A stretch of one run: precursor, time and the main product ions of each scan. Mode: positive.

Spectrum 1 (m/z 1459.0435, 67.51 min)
580.5488:44
603.6464:34
604.7122:93
635.6246:37
853.5361:94
855.7560:62
877.6298:53
878.5431:40
880.6748:100
881.6848:38
897.2870:65
1269.3124:51
1441.2354:98
1449.4846:41

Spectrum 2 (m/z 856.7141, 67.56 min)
184.0356:100
715.8441:11
838.9601:7

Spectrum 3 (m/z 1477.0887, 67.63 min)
601.6357:34
602.5818:32
855.5072:9
856.7344:5
858.5568:7
873.5880:20
874.6040:25
875.5585:74
876.5736:100
881.5839:5
882.5630:14
899.6824:10
900.5699:11
902.6150:6

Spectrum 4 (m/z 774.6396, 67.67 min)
183.9930:100
390.3055:5
538.6052:19
633.7230:7
731.5204:6
756.0512:4
756.8728:9

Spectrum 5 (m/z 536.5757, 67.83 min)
535.6025:13
536.2939:1
536.3307:1
536.3691:1
536.4050:1
536.4436:1
536.5769:100
536.6665:1
536.7077:1
536.7442:1
536.7813:1
536.8194:1
536.8956:1

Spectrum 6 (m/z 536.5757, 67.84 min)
503.2585:28
518.5123:45
519.2491:100

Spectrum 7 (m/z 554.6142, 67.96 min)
296.3321:32
297.3354:44
298.3387:5
300.3266:4
301.3300:5
535.6024:22
536.6062:6
554.6156:100

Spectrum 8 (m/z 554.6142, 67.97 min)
296.6237:25
297.6184:29
535.9457:100

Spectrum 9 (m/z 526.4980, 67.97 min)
525.5823:10
526.1897:1
526.2264:1
526.2623:1
526.3007:1
526.3351:1
526.3722:1
526.4990:100
526.6644:1
526.7009:1
526.7368:1
526.7744:1

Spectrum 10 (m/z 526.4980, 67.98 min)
525.8983:19
526.6321:100

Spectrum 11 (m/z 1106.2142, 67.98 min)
296.3321:8
297.3355:5
552.6099:62
553.6124:100
554.6155:43
555.6173:5

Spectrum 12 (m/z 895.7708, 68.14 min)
146.9819:10
184.0736:100
185.0772:11

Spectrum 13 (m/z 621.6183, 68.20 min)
141.0579:42
155.0601:50
169.1144:42
183.1774:53
197.1711:58
211.1978:62
225.1535:37
239.2473:85
297.2740:89
309.3404:94
347.3859:100
593.8714:39
602.7806:45
603.7009:85

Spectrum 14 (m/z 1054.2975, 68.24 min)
147.0659:27
149.0452:100
221.0849:99
225.0436:76
239.0954:29
266.9995:38
281.0518:98
282.0524:35
285.0103:66
299.0625:76
341.0184:55
344.9773:30
355.0708:45
359.0293:44

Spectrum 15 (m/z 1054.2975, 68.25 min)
147.0660:16
149.0451:56
221.0848:82
225.0435:48
239.0956:25
266.9996:17
281.0517:80
285.0103:30
299.0623:56
341.0184:59
355.0708:100
359.0294:44
400.9856:18
415.0378:32

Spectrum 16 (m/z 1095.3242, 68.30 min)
389.0993:21
390.0889:39
491.3398:37
647.9116:50
712.7712:23
978.5373:24
1013.2670:26
1036.0603:87
1036.9768:21
1038.0204:29
1060.1687:21
1064.3606:26
1078.2821:100
1079.2460:52

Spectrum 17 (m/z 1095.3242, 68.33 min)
388.0688:22
486.4143:19
490.2827:85
574.7371:14
647.8271:14
729.6658:16
772.6066:33
1007.1421:14
1034.3947:13
1035.8506:25
1050.1011:13
1051.0452:15
1077.0979:100
1078.1016:50

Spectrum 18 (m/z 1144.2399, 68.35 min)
518.4064:14
532.8376:14
547.3513:9
552.6932:36
553.6296:28
554.3187:10
592.8436:82
593.7887:100
893.8255:13
970.9348:9
1067.1289:12
1069.2677:9
1085.3047:9
1127.0558:16

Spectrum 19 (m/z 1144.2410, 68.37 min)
507.6126:5
537.5885:5
540.7300:5
552.6712:43
557.6541:5
583.5786:6
592.8161:100
634.8522:6
782.7068:4
1056.1941:5
1084.0463:11
1099.2162:4
1110.1261:10
1126.1719:20

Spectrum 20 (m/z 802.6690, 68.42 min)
183.9807:100
520.5857:19
661.6757:10
784.8454:10

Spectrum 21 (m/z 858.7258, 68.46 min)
184.0017:56
185.0686:12
717.7181:100
840.9277:8

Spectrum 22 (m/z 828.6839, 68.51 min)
183.9967:100
629.6905:4
687.7906:5
769.0452:5
769.7061:13
810.9020:10

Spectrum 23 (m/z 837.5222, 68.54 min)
339.9774:14
445.4763:58
463.4636:100
777.7165:4
778.6730:25
819.8223:5
820.6122:11

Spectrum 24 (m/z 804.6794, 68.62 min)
183.9867:100
507.4709:5
520.7335:4
521.6696:6
522.6957:6
533.4970:25
547.4753:13
561.5406:7
605.5908:23
663.6854:6
745.6556:6
786.9615:11
787.7559:7

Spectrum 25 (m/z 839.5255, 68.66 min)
340.0959:18
342.0450:14
446.5273:30
447.5214:48
463.4905:89
464.4816:63
465.5328:100
564.5110:9
762.6743:13
779.6165:62
780.6708:84
792.6730:19
821.6550:24
822.6160:37

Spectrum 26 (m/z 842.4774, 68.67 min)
183.9819:18
287.1856:7
313.2237:9
392.3160:18
495.4920:42
521.5354:80
543.5251:8
569.5054:23
571.4786:7
597.5562:33
625.6000:28
824.9279:13
825.8032:100
842.4697:79

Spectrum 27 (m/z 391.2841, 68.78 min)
71.0886:12
113.0543:29
148.9798:100
166.9767:18
261.1741:13
279.1326:95
373.3192:12

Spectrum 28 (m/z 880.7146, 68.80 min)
184.0101:70
535.5803:91
579.6154:5
595.6647:8
605.6887:7
633.7947:11
635.6484:7
697.7544:6
819.8524:6
820.7525:71
821.7524:100
837.7073:5
862.9467:6
863.8453:33

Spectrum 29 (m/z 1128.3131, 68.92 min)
149.0453:66
207.0330:22
221.0850:97
225.0437:64
239.0956:34
266.9998:24
281.0518:89
285.0104:45
299.0625:64
341.0186:84
355.0710:100
359.0294:67
400.9858:25
415.0376:29

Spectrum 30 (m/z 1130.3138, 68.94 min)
149.0452:100
221.0850:92
225.0436:86
239.0956:36
266.9995:37
281.0518:87
282.0521:29
285.0102:69
299.0625:63
341.0183:66
355.0712:33
359.0294:50
552.6095:60
578.6249:60

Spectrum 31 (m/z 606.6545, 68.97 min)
284.2642:90
285.2669:5
300.3157:19
312.3187:6
340.3786:100
341.3528:6
356.3846:28
551.3116:7
588.6450:11
589.6998:12

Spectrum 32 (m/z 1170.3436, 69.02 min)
561.5444:60
721.5868:37
929.0379:60
942.7343:51
972.9762:36
1026.8159:35
1084.1760:39
1097.3153:40
1110.3285:41
1111.2549:100
1112.5763:44
1127.2804:67
1153.3552:90
1154.2405:58

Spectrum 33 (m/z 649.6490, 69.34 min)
140.9863:26
155.0793:23
169.0547:27
183.1390:38
197.1074:36
211.1205:28
225.1064:33
239.1246:46
253.1754:43
281.2801:21
297.2492:45
375.3699:85
393.3810:100
631.5747:43

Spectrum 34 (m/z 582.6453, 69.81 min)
563.7600:100
564.7703:9

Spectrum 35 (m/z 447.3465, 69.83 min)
85.0231:22
99.0484:16
141.0504:82
148.9526:7
289.1571:100
307.1985:34

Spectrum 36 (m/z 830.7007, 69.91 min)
183.9663:100
573.4511:10
574.5272:10
601.5594:7
602.5455:7
689.7436:7
812.8112:10

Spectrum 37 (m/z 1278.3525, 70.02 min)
281.0296:34
325.0020:13
341.0364:29
355.0205:100
356.0704:39
357.1308:22
359.0571:15
429.0534:76
430.1112:44
431.0944:43
503.1178:36
504.2636:26
505.2253:19
1261.3766:12

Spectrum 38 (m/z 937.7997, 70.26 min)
563.6163:16
589.6810:13
590.6102:20
591.7522:13
592.7018:21
604.6990:9
616.6520:9
637.5895:9
638.6213:19
652.6353:14
852.7467:8
902.9428:10
920.0975:20
920.8732:100

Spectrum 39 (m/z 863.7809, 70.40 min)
155.9289:43
184.0717:50
300.0218:45
313.2536:100
317.1776:44
337.0435:43
532.8207:43
551.4832:62
559.5895:43
569.4987:70
577.9432:53
604.8610:47
617.3347:51
800.3439:53

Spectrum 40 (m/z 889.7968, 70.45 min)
313.3162:23
339.3305:13
551.6517:31
577.6201:44
579.6667:25
580.7638:15
589.6595:18
590.7657:12
595.6392:12
607.7165:13
615.6749:12
616.6958:17
872.0485:43
872.9812:100

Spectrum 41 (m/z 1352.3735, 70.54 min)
281.0693:28
326.9651:20
341.0194:42
341.9508:10
343.0488:12
355.0693:100
356.0874:33
357.0601:17
415.1179:14
429.0635:84
430.2072:39
431.1908:18
503.1638:38
504.1639:15

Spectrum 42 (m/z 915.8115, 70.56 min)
95.0854:49
109.1013:57
121.1024:35
127.1243:42
135.1170:50
184.0746:46
438.3260:32
446.9244:32
486.3657:34
565.5173:72
587.5005:51
645.4832:95
659.4999:100
809.8646:35

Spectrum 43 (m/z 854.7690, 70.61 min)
184.0736:100
550.4919:38
551.4982:30
572.4734:27
573.4782:25
575.5045:14
576.5077:28
577.5109:40
578.5244:21
579.5268:26
598.4890:36
599.4952:40
600.5049:21
601.5057:17

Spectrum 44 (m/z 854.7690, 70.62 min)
509.5284:59
510.5397:90
571.5290:25
572.5231:58
573.5095:31
574.5500:18
597.5334:30
598.5432:100
599.5585:59
600.5369:42
601.5570:26
610.7114:14
626.6885:14
838.7678:47

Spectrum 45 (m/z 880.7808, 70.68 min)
536.6020:6
551.6741:6
576.7275:6
596.5894:5
597.6030:46
598.5963:100
599.5937:55
600.6111:47
601.6682:17
623.6127:23
624.6053:64
625.6149:37
626.6028:30
627.6320:11

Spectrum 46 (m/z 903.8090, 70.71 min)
578.6382:12
579.6541:12
601.6522:13
602.6653:45
603.6598:79
604.6497:70
605.6484:30
606.6535:18
629.6328:12
630.6886:13
647.6390:16
868.8953:14
885.9687:23
886.9081:100

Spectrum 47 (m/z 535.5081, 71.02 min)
135.0312:34
137.1053:24
149.0368:28
155.1871:26
225.2154:39
237.2188:29
263.2688:33
279.2562:32
280.7208:31
289.3577:59
295.2903:46
307.2611:100
517.5251:63
519.2936:30

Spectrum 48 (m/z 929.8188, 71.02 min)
578.6492:12
579.6440:20
580.6542:15
601.6281:17
628.6621:10
629.6575:13
630.7036:11
645.5916:21
654.6694:8
655.6865:13
656.6870:17
673.6146:17
911.9028:14
912.9222:100

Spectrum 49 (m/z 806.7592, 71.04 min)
125.0001:7
184.0737:100
185.0772:18
186.0777:5
267.2687:18
268.2725:9
296.3325:7

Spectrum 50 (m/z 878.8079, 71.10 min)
577.6517:31
578.6571:100
579.6328:93
603.6737:11
604.6503:39
605.6517:44
860.8474:4
861.8604:29

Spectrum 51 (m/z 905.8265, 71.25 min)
603.6351:14
604.6589:54
605.6461:100
606.6184:77
621.5567:4
888.8978:32

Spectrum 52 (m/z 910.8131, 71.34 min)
109.1010:28
184.0737:72
187.1481:25
287.2370:36
313.2531:79
314.2552:27
505.3059:21
604.5403:45
605.5459:83
625.5219:56
626.5204:80
627.5245:100
628.5267:41
672.8013:23

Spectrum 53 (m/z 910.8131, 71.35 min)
563.6063:37
564.6043:100
565.5898:83
610.6682:12
611.6829:13
625.6073:11
626.5961:23
627.5935:23
628.6482:6
651.6078:8
652.6111:15
653.5931:21
892.9342:8
893.8305:81

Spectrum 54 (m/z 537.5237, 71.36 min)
123.0739:10
127.0059:11
141.0064:19
155.0311:20
169.1134:16
183.1657:14
225.1116:38
239.1685:20
263.1974:40
281.2438:100
297.2492:37
504.0945:17
519.4663:26
520.2689:47

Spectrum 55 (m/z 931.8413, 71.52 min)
605.6539:13
606.6848:21
607.6702:20
608.6640:12
628.6565:15
629.6786:32
630.6677:38
631.6802:32
632.6650:24
657.7024:9
658.7061:8
896.9843:12
914.0363:32
914.9329:100

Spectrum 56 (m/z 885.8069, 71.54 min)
536.6938:4
537.6549:26
538.6504:42
564.6989:4
579.6895:7
601.5993:21
603.6536:7
611.7114:9
612.6816:21
626.6516:9
628.6793:5
629.6793:14
868.1274:23
868.9390:100

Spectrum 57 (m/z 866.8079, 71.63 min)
295.2631:5
313.3009:27
314.2728:9
369.3622:7
537.6482:100
538.6399:80
611.6691:45
612.6533:48
625.6371:18
626.6652:17
627.6385:14
628.6525:14
849.9087:6
850.8719:9

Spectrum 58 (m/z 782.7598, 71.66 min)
146.9818:18
184.0737:100
248.8186:4
472.5366:4
577.5186:9
599.4995:13

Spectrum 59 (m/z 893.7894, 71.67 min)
313.2827:14
563.6394:100
591.6556:8
592.6521:14
593.6669:21
594.6474:15
606.6759:8
611.6255:46
619.6727:8
637.5936:8
651.6597:24
653.6411:17
875.8640:10
876.8897:10

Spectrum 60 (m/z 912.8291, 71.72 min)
315.2821:5
563.6403:12
564.6188:32
565.6078:27
579.5972:8
580.6745:5
612.6470:12
613.6147:12
627.6081:7
628.7299:6
653.6392:6
655.6752:6
895.0825:14
895.8867:100

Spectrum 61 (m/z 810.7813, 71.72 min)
509.5463:15
511.5834:28
524.6019:11
535.5716:23
536.5856:69
537.5607:100
538.6299:31
539.6601:31
551.5524:23
563.6262:17
564.5730:43
565.5797:66
792.8066:23
793.8222:88

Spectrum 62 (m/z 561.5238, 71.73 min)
121.0039:13
123.0304:13
135.0566:19
137.0470:13
149.1457:14
177.1527:18
191.1102:18
205.2020:12
237.2206:11
289.2943:50
295.3393:13
305.3331:12
307.3197:100
543.6169:68

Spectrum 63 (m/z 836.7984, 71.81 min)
536.5938:15
537.6220:53
538.6928:20
539.6253:12
549.5106:27
551.6317:27
562.6593:20
563.5853:100
564.6939:17
565.5842:30
577.5942:31
591.6833:28
818.9438:17
819.9387:50

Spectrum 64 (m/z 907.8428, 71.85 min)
577.5789:7
578.5789:19
579.6099:33
580.5940:20
603.6702:6
604.6224:24
605.6293:56
606.6205:88
607.6313:100
608.6135:78
632.7863:10
633.6661:22
634.6392:20
890.8856:38

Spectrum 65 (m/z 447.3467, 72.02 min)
85.0613:21
99.0308:16
141.0238:79
148.9214:5
289.0734:100
307.1362:30

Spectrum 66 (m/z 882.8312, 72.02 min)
577.6401:19
578.6678:21
579.6877:72
580.6575:100
581.6442:87
582.6651:64
583.6487:39
599.6294:100
601.6170:62
607.7073:43
608.6910:64
609.6851:52
627.6725:76
865.7875:23

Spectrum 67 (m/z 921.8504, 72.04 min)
311.3042:20
312.2824:22
589.6252:24
591.6725:35
592.6667:100
593.6562:84
594.7206:25
605.7799:24
620.7636:31
621.6865:35
622.7502:38
639.6727:48
865.9221:24
904.0435:33

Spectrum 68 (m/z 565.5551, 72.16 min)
123.1549:18
137.1190:17
155.1743:25
165.1898:17
169.1464:29
183.1781:28
225.2186:43
239.2828:38
267.2856:29
281.3308:100
297.3133:37
309.3359:74
547.5228:85
548.6327:59

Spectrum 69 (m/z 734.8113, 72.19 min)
184.0202:11
716.9879:19
717.8369:100

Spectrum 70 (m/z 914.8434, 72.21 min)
563.6029:4
564.6314:9
565.6113:17
566.6211:20
567.6357:16
612.6093:6
613.6089:7
629.6509:7
630.6638:6
640.6914:5
641.6789:6
655.6793:5
897.0620:15
897.9181:100

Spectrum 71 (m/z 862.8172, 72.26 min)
563.6087:84
577.6183:21
589.6543:100
603.6218:4
845.7931:62

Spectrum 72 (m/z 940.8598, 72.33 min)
315.2455:5
591.6369:10
592.6252:31
593.6093:27
607.6082:4
640.6345:8
641.6145:10
653.6553:4
655.6438:7
656.6127:5
923.0197:8
923.8660:100

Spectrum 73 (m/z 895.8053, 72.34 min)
313.2403:15
369.3041:5
565.5898:100
593.6085:7
594.5953:6
611.6083:25
625.5687:9
627.6006:7
639.6382:25
653.5978:11
655.6213:9
877.8521:8

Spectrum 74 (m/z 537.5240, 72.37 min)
99.0825:10
113.0644:9
127.0861:13
141.1125:18
155.0250:23
169.1000:19
183.1756:8
225.1781:36
239.2183:16
253.2255:6
263.2538:26
281.1783:100
297.3227:32
309.3083:7

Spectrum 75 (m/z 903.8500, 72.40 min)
580.6233:4
602.6365:9
603.5641:53
604.5565:100
605.7245:6
606.7263:4
630.7091:6
886.0227:10
886.9345:29

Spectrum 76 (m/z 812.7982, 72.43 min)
184.0737:100
194.9110:6
199.0395:6
277.3363:6
325.8538:6
360.0083:6
367.0998:6
398.0475:6
412.0771:6
537.4784:6

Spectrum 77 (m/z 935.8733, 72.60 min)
579.5856:26
604.6028:19
605.6290:44
606.6180:49
607.6107:54
608.6285:33
632.6445:32
633.6532:65
634.6263:89
635.6550:100
636.6426:59
661.6542:27
662.6744:26
918.8947:43

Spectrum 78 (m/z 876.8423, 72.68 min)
563.7225:6
575.6228:7
577.6241:100
591.6731:5
603.6392:50
605.6586:6
859.9015:18

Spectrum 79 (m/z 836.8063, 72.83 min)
98.8535:6
112.9178:6
174.1523:6
184.0735:100
218.9251:7
270.2040:6
274.0433:6
284.3503:7
291.0891:6
527.6631:8
563.5076:16
609.9714:7
667.5504:7
776.8094:6

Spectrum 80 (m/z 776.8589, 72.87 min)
370.3568:4
392.2663:6
758.8865:14
759.8441:100

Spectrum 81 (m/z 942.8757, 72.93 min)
593.6079:9
594.6303:27
595.6326:22
640.6082:5
641.5859:7
669.6415:5
925.8182:100

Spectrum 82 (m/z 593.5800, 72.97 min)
113.0152:19
141.1858:26
151.0576:22
155.1911:21
169.1382:31
253.1448:33
291.3471:32
307.3179:36
308.3459:71
309.3806:100
310.3318:42
324.2904:21
325.4001:32
575.6136:23

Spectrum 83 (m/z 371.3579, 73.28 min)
162.1015:72
190.1276:50
204.1783:54
234.2341:56
235.1963:53
244.1873:100
245.2253:78
258.2256:51
259.2295:75
260.3235:54
261.2167:49
275.2794:46
288.3610:50
289.3079:71

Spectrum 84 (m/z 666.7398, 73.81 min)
647.8682:100
648.8679:9

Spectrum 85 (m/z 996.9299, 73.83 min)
647.7041:30
649.8102:10
650.8138:22
651.7487:25
653.7135:5
697.6838:7
713.6885:5
723.7653:19
739.8045:9
745.6432:5
937.1323:4
939.0233:6
978.7970:39
979.8584:100

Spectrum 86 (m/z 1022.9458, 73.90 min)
611.7350:5
639.6924:5
653.5706:6
673.6867:7
675.7731:62
676.6830:6
721.6838:12
723.7034:6
749.8956:5
988.1537:4
1004.8887:11
1005.9340:100

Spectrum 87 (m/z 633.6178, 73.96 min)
167.1963:8
239.1792:10
265.2217:11
293.3045:16
321.3918:33
349.3828:13
361.4372:10
377.4667:45
559.6749:19
573.4547:11
597.6537:19
615.6000:100
616.6004:28
617.5184:23

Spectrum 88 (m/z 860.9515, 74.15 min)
97.1006:4
184.0735:45
185.0773:7
352.3590:2
548.6119:14
576.6431:6
590.6629:6
594.6449:3
604.6758:9
618.6903:3
646.7258:4
714.0273:2
842.9457:17
860.9523:100

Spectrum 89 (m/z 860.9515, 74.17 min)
843.1460:36
843.9832:100

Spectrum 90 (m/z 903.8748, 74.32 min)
576.6732:11
602.6096:10
603.7621:45
604.6125:100
606.6821:8
647.7304:84
665.9701:8
667.0154:8
667.9658:15
844.2932:12
845.9606:10
868.9034:7
885.8779:11
886.9747:80

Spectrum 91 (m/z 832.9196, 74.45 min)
184.0659:57
185.0705:20
355.1509:34
356.1189:10
535.4948:8
537.5732:6
547.5655:7
772.6101:7
773.7008:15
798.0245:13
814.8442:73
815.8903:100
816.6486:6
823.9576:8

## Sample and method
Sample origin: Homo sapiens
Instrument: LTQ Orbitrap Velos
Method: lipidomics, positive mode
Treatment: MERS-CoV delta16 mutant infection
Material: Calu-3 2B4 cells
Time: 0 hours
Dataset: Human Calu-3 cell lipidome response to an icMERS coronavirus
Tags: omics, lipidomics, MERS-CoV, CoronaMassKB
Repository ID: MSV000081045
